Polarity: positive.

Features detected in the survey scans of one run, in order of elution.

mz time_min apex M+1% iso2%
339.349 16.62 1.1e1 - -
537.505 16.63 2.9e1 - -
638.207 16.63 2.8e1 - -
408.356 16.63 1.4e1 - -
663.653 16.63 2.0e1 - -
511.500 16.63 1.7e1 - -
495.459 16.63 1.4e1 - -
624.629 16.64 5.0e1 - -
554.556 16.64 4.7e1 47 -
562.529 16.64 4.7e1 - -
338.341 16.64 4.6e1 - -
567.557 16.65 3.7e1 - -
441.351 16.65 3.4e1 - -
597.611 16.65 2.8e1 - -
250.186 16.65 1.4e1 - -
631.594 16.66 2.7e1 - -
573.509 16.66 2.1e1 - -
105.955 16.66 1.4e1 - -
507.456 16.66 1.3e1 - -
622.627 16.67 5.5e1 - -
182.193 16.67 4.2e1 - -
617.575 16.67 3.0e1 - -
601.535 16.67 2.8e1 - -
136.024 16.67 1.9e1 - -
494.453 16.67 1.6e1 - -
436.341 16.68 5.5e1 - -
672.634 16.68 3.7e1 - -
656.606 16.68 2.9e1 - -
561.495 16.68 2.7e1 - -
638.646 16.68 5.0e1 - -
577.540 16.68 3.4e1 - -
633.611 16.68 2.9e1 - -
707.504 16.68 1.5e1 - -
783.578 16.69 5.5e1 72 -
602.554 16.69 4.8e1 - -
610.617 16.69 4.8e1 - -
102.087 16.69 2.4e1 - -
273.165 16.69 2.4e1 - -
667.703 16.69 1.8e1 - -
541.559 16.69 1.6e1 - -
265.970 16.69 1.4e1 - -
526.435 16.69 1.3e1 - -
746.572 16.69 9.1e0 - -
385.296 16.70 3.5e1 - -
653.665 16.70 1.8e1 - -
682.740 16.70 1.0e1 - -
463.403 16.70 9.3e0 - -
182.189 16.71 5.3e1 - -
574.530 16.71 4.2e1 - -
644.610 16.71 3.9e1 - -
609.615 16.72 3.6e1 - -
401.290 16.72 3.5e1 - -
551.517 16.72 3.4e1 - -
522.503 16.72 3.2e1 - -
146.983 16.73 3.6e1 - -
445.319 16.73 3.6e1 - -
534.491 16.73 3.2e1 - -
443.327 16.73 2.7e1 - -
139.987 16.73 1.6e1 - -
564.550 16.74 5.5e1 - -
621.612 16.74 3.4e1 - -
562.532 16.74 3.4e1 - -
563.524 16.74 3.2e1 - -
572.518 16.74 3.0e1 - -
586.545 16.74 2.9e1 - -
670.635 16.74 2.7e1 - -
640.580 16.74 2.0e1 - -
611.192 16.74 1.7e1 - -
519.475 16.74 1.7e1 - -
129.992 16.74 1.5e1 - -
524.515 16.74 4.2e1 - -
644.598 16.74 3.7e1 - -
489.332 16.74 2.2e1 - -
506.458 16.74 2.2e1 - -
139.990 16.74 1.6e1 - -
635.615 16.75 3.7e1 - -
704.707 16.75 3.1e1 - -
537.513 16.76 3.3e1 - -
399.310 16.76 3.1e1 - -
575.533 16.76 2.7e1 - -
708.711 16.76 1.7e1 - -
668.586 16.76 1.7e1 - -
657.624 16.76 1.6e1 - -
536.515 16.77 4.5e1 - -
574.535 16.77 4.1e1 - -
565.543 16.77 3.9e1 - -
663.660 16.77 3.6e1 - -
612.638 16.77 2.4e1 - -
556.571 16.77 1.6e1 - -
507.464 16.77 1.5e1 - -
740.710 16.77 1.0e1 - -
607.586 16.78 5.1e1 - -
601.543 16.78 3.7e1 - -
679.686 16.78 1.8e1 - -
543.453 16.78 1.7e1 - -
610.185 16.78 1.0e1 - -
618.586 16.79 5.3e1 - -
624.626 16.79 5.3e1 - -
610.614 16.79 4.9e1 - -
146.979 16.79 3.9e1 - -
